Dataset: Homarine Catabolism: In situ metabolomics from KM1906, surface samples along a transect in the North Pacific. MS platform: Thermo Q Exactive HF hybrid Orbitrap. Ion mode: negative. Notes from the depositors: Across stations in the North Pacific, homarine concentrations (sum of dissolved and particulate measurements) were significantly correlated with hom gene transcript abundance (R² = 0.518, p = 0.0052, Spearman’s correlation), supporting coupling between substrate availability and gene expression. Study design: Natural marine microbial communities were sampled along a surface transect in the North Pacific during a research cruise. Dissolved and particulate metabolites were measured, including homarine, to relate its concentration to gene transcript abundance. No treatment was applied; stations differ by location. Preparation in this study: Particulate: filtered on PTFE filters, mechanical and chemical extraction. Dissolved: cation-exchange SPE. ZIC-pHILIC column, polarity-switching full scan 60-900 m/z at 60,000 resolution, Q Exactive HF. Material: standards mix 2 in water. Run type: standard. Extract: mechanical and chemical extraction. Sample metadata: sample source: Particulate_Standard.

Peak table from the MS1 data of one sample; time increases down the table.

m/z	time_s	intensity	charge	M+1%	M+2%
117.018	261	9.0e4	-	-	-
292.192	261	7.3e4	-	-	-
109.040	263	3.4e5	-	-	-
168.022	263	2.6e5	-	-	-
86.024	263	1.3e5	-	-	-
65.013	263	8.0e4	-	-	-
350.072	263	5.5e4	-	-	-
114.935	264	1.6e5	-	-	-
227.058	265	2.0e5	-	-	-
169.017	266	9.5e4	-	-	-
78.918	266	9.5e4	-	-	-
174.056	266	2.4e5	-	-	-
101.076	266	1.8e5	-	-	-
433.115	266	1.5e5	-	-	-
165.905	266	9.8e4	-	-	-
95.028	266	6.8e4	-	-	-
94.931	267	1.2e5	-	-	-
84.008	267	1.1e5	-	-	-
100.970	268	3.5e5	-	-	-
267.093	268	1.3e5	-	-	-
269.249	269	9.3e4	-	-	-
96.959	270	3.5e5	-	-	-
304.064	270	9.1e4	-	-	-
92.024	271	2.3e5	-	-	-
109.040	271	1.4e5	-	-	-
134.960	271	9.9e4	-	-	-
86.024	271	9.8e4	-	-	-
123.934	271	8.0e4	-	-	-
337.331	272	8.9e4	-	-	-
140.968	273	1.9e5	-	-	-
312.095	273	1.1e5	-	-	-
302.066	274	2.5e5	-	-	-
350.072	274	1.4e5	-	-	-
105.043	275	9.3e4	-	-	-
135.043	276	2.8e5	-	-	-
114.935	276	2.1e5	-	-	-
143.071	276	2.0e5	-	-	-
148.112	276	1.2e5	-	-	-
100.971	277	2.3e5	-	-	-
448.041	277	2.1e5	-	-	-
